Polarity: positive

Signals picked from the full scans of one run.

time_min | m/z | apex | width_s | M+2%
0.72 | 127.031 | 7.8e1 | 4 | -
0.72 | 296.957 | 7.7e1 | 4 | -
0.72 | 611.901 | 7.7e1 | 3 | -
0.72 | 498.918 | 7.4e1 | 4 | -
0.72 | 386.931 | 7.3e1 | 4 | -
0.72 | 110.268 | 7.2e1 | 3 | -
0.72 | 528.900 | 7.1e1 | 3 | -
0.72 | 123.046 | 6.5e1 | 4 | -
0.72 | 869.834 | 6.3e1 | 5 | -
0.73 | 110.003 | 8.2e2 | 3 | -
0.73 | 112.011 | 3.2e2 | 5 | -
0.73 | 111.014 | 3.1e2 | 5 | -
0.73 | 254.949 | 2.7e2 | 4 | 18
0.73 | 268.958 | 1.8e2 | 4 | -
0.73 | 184.966 | 1.8e2 | 3 | -
0.73 | 244.029 | 1.4e2 | 4 | -
0.73 | 245.029 | 1.2e2 | 5 | -
0.73 | 131.044 | 1.0e2 | 4 | -
0.73 | 112.974 | 9.7e1 | 4 | -
0.73 | 270.955 | 9.6e1 | 4 | -
0.73 | 273.982 | 8.6e1 | 4 | -
0.73 | 411.935 | 6.8e1 | 3 | -
0.74 | 130.047 | 1.0e2 | 5 | -
0.74 | 231.934 | 8.9e1 | 3 | -
0.78 | 274.882 | 4.0e2 | 3 | -
0.78 | 528.767 | 1.1e2 | 3 | -
0.79 | 464.737 | 1.7e2 | 3 | -
0.79 | 190.919 | 1.4e2 | 3 | -
0.79 | 290.854 | 2.3e3 | 3 | -
0.79 | 122.928 | 9.9e2 | 3 | -
0.79 | 292.855 | 7.8e2 | 3 | -
0.79 | 208.892 | 4.0e2 | 3 | -
0.79 | 542.742 | 3.2e2 | 3 | -
0.79 | 458.777 | 2.7e2 | 3 | -
0.79 | 124.928 | 2.0e2 | 3 | -
0.79 | 718.621 | 1.4e2 | 2 | -
0.79 | 548.705 | 1.3e2 | 3 | -
0.79 | 708.613 | 1.0e2 | 3 | -
0.80 | 294.853 | 8.9e1 | 4 | -
0.80 | 450.759 | 8.7e1 | 2 | -
0.80 | 1032.473 | 7.8e1 | 2 | -
0.80 | 866.545 | 6.4e1 | 2 | -
0.83 | 185.040 | 4.5e2 | 2 | -
0.83 | 171.023 | 4.3e2 | 2 | -
0.83 | 175.125 | 2.3e2 | 2 | -
0.83 | 166.922 | 1.3e2 | 2 | -
0.83 | 399.154 | 6.6e1 | 2 | -
0.84 | 105.116 | 1.0e2 | 3 | -
0.84 | 340.813 | 9.8e1 | 3 | -
0.85 | 258.118 | 2.5e2 | 3 | -
0.85 | 120.070 | 9.7e1 | 2 | -
0.85 | 134.054 | 7.7e1 | 3 | -
0.85 | 148.061 | 6.5e2 | 3 | -
0.85 | 215.025 | 3.1e2 | 4 | -
0.85 | 102.059 | 1.7e2 | 3 | -
0.86 | 130.052 | 4.2e2 | 4 | -
0.86 | 104.073 | 2.2e2 | 3 | -
0.86 | 219.034 | 2.1e2 | 6 | -
0.86 | 252.982 | 7.8e1 | 4 | -
0.87 | 147.081 | 3.1e2 | 4 | -
0.88 | 203.061 | 6.9e1 | 4 | -
0.89 | 455.125 | 6.2e2 | 3 | -
0.89 | 138.058 | 4.1e2 | 3 | -
0.91 | 293.073 | 4.1e2 | 3 | -
0.91 | 148.065 | 3.3e2 | 4 | -
0.91 | 264.032 | 7.4e1 | 4 | -
0.92 | 543.142 | 6.7e2 | 3 | -
0.92 | 325.120 | 3.3e2 | 3 | -
0.92 | 503.218 | 1.7e2 | 2 | -
0.92 | 123.060 | 1.3e2 | 2 | -
0.92 | 247.050 | 1.2e2 | 11 | -
0.92 | 145.055 | 1.1e2 | 2 | -
0.92 | 783.228 | 6.9e1 | 3 | -
0.93 | 348.077 | 9.4e2 | 2 | -
0.93 | 263.023 | 5.9e2 | 9 | -
0.93 | 335.074 | 4.5e2 | 2 | -
0.93 | 276.127 | 4.0e2 | 4 | -
0.93 | 490.191 | 3.2e2 | 4 | -
0.93 | 127.044 | 1.9e2 | 3 | -
0.93 | 343.132 | 1.6e2 | 3 | -
0.93 | 349.085 | 1.5e2 | 3 | -
0.93 | 484.127 | 1.5e2 | 3 | -
0.93 | 707.222 | 1.5e2 | 3 | -
0.93 | 161.098 | 1.4e2 | 3 | -
0.93 | 514.137 | 1.0e2 | 2 | -
0.93 | 476.176 | 1.0e2 | 3 | -
0.93 | 525.172 | 8.5e1 | 3 | -
0.93 | 666.182 | 7.6e1 | 2 | -
0.93 | 475.195 | 7.3e1 | 3 | -
0.93 | 690.194 | 7.0e1 | 2 | -
0.93 | 152.064 | 6.6e1 | 2 | -
0.93 | 133.064 | 6.4e1 | 7 | -
0.94 | 381.071 | 3.4e3 | 3 | -
0.94 | 382.090 | 8.8e2 | 5 | -
0.94 | 365.113 | 7.4e2 | 4 | -
0.94 | 383.090 | 6.9e2 | 5 | -
0.94 | 723.210 | 4.3e2 | 3 | -
0.94 | 613.166 | 1.3e2 | 3 | -
0.94 | 130.057 | 1.1e2 | 4 | -
0.94 | 673.187 | 7.3e1 | 3 | -
0.95 | 460.211 | 4.8e2 | 3 | -
0.95 | 490.186 | 2.3e2 | 5 | -
0.96 | 277.041 | 1.7e2 | 8 | -
0.96 | 859.138 | 9.0e1 | 8 | -
0.96 | 229.161 | 8.6e1 | 3 | -
0.96 | 118.088 | 3.8e2 | 3 | -
0.97 | 623.075 | 1.4e2 | 3 | 24
0.97 | 517.016 | 1.4e2 | 7 | -
0.97 | 244.004 | 7.1e1 | 3 | -
0.98 | 280.957 | 1.3e2 | 3 | -
0.98 | 245.000 | 8.3e1 | 4 | -
1.01 | 104.110 | 1.6e2 | 17 | -
1.20 | 543.149 | 6.8e1 | 4 | -
1.21 | 382.092 | 6.5e1 | 9 | -
1.23 | 276.128 | 6.4e1 | 4 | -
1.32 | 118.091 | 2.6e2 | 3 | -
1.33 | 348.077 | 9.9e2 | 3 | -
1.33 | 484.124 | 2.2e2 | 3 | -
1.33 | 277.038 | 1.4e2 | 3 | -
1.33 | 364.079 | 1.3e2 | 4 | -
1.33 | 146.096 | 7.3e1 | 3 | -
1.43 | 150.065 | 1.4e2 | 7 | -
1.43 | 133.039 | 8.6e1 | 6 | -
1.49 | 227.026 | 7.5e1 | 6 | -
1.49 | 449.982 | 6.9e1 | 4 | -
1.49 | 222.067 | 6.2e1 | 3 | -
1.50 | 169.019 | 2.5e2 | 4 | -
1.50 | 242.997 | 2.4e2 | 4 | -
1.50 | 113.029 | 9.3e1 | 6 | -
1.51 | 437.982 | 2.3e2 | 5 | -
1.51 | 438.993 | 1.9e2 | 5 | -
1.51 | 157.019 | 8.0e1 | 5 | -
1.52 | 129.023 | 2.6e2 | 5 | -
1.52 | 139.008 | 2.1e2 | 5 | -
1.52 | 231.001 | 1.0e2 | 3 | -
1.52 | 215.024 | 8.9e1 | 3 | -
1.53 | 393.997 | 2.2e2 | 4 | -
1.53 | 111.012 | 7.0e1 | 5 | -
1.55 | 337.099 | 2.0e2 | 4 | -
1.79 | 123.048 | 3.1e2 | 10 | -
1.81 | 643.183 | 4.0e2 | 3 | -
1.81 | 130.056 | 8.7e1 | 4 | -
1.82 | 322.092 | 4.3e2 | 4 | -
1.82 | 330.070 | 1.3e2 | 3 | -
1.83 | 332.143 | 2.7e2 | 3 | -
1.84 | 229.162 | 8.7e1 | 4 | -
1.84 | 113.038 | 7.0e1 | 4 | -
1.87 | 166.068 | 6.9e1 | 4 | -
1.88 | 613.171 | 6.4e2 | 3 | -
1.88 | 165.059 | 4.2e2 | 11 | -
1.88 | 136.080 | 2.4e2 | 4 | -
1.88 | 123.049 | 9.6e1 | 3 | -
1.88 | 147.053 | 8.8e1 | 5 | -
1.89 | 182.084 | 6.3e2 | 5 | -
1.89 | 484.128 | 1.5e2 | 4 | -
1.89 | 308.095 | 1.3e2 | 3 | -
1.89 | 307.589 | 1.3e2 | 5 | -
1.89 | 355.087 | 8.5e1 | 4 | -
1.89 | 346.063 | 1.3e2 | 3 | -
1.89 | 101.027 | 1.2e2 | 5 | -
1.90 | 269.169 | 6.9e1 | 4 | -
1.95 | 132.102 | 5.5e2 | 3 | -
1.95 | 348.079 | 3.7e2 | 4 | -
1.97 | 270.124 | 6.2e1 | 3 | -
1.98 | 136.066 | 3.6e2 | 4 | -
2.05 | 132.100 | 6.6e2 | 3 | -
2.05 | 152.062 | 1.3e2 | 4 | -
2.05 | 133.113 | 1.1e2 | 4 | -
2.05 | 284.109 | 9.1e1 | 3 | -
2.11 | 346.122 | 1.1e2 | 3 | -
2.12 | 334.169 | 1.1e2 | 4 | -
2.16 | 229.163 | 1.2e2 | 4 | -
2.27 | 203.149 | 7.8e1 | 3 | -
2.29 | 538.133 | 9.3e1 | 5 | -
2.30 | 538.139 | 8.8e1 | 5 | -
2.46 | 247.137 | 1.4e2 | 3 | -
2.55 | 167.097 | 2.3e2 | 4 | -
2.55 | 121.090 | 1.9e2 | 3 | -
2.55 | 131.054 | 1.1e2 | 3 | -
2.55 | 149.065 | 7.0e1 | 3 | -
2.60 | 141.965 | 7.4e1 | 39 | -
2.61 | 368.115 | 6.7e1 | 3 | -
2.64 | 404.156 | 8.4e1 | 3 | -
2.66 | 203.144 | 9.3e1 | 3 | -
2.67 | 281.158 | 1.6e2 | 2 | -
2.71 | 220.123 | 5.7e2 | 3 | -
2.71 | 308.103 | 1.2e2 | 4 | -
2.73 | 219.141 | 2.4e2 | 3 | -
2.78 | 308.099 | 9.0e1 | 4 | -
2.85 | 219.057 | 1.8e2 | 5 | -
2.86 | 203.146 | 1.5e2 | 3 | -
2.89 | 141.965 | 7.2e1 | 12 | -
2.90 | 235.151 | 8.3e1 | 3 | -
2.93 | 474.182 | 7.8e2 | 3 | -
2.93 | 243.144 | 8.3e1 | 2 | -
3.04 | 298.105 | 1.2e2 | 4 | -
3.05 | 501.133 | 1.8e2 | 3 | -
3.10 | 253.127 | 8.5e1 | 2 | -
3.11 | 235.153 | 1.3e2 | 3 | -
3.13 | 229.162 | 8.9e1 | 8 | -
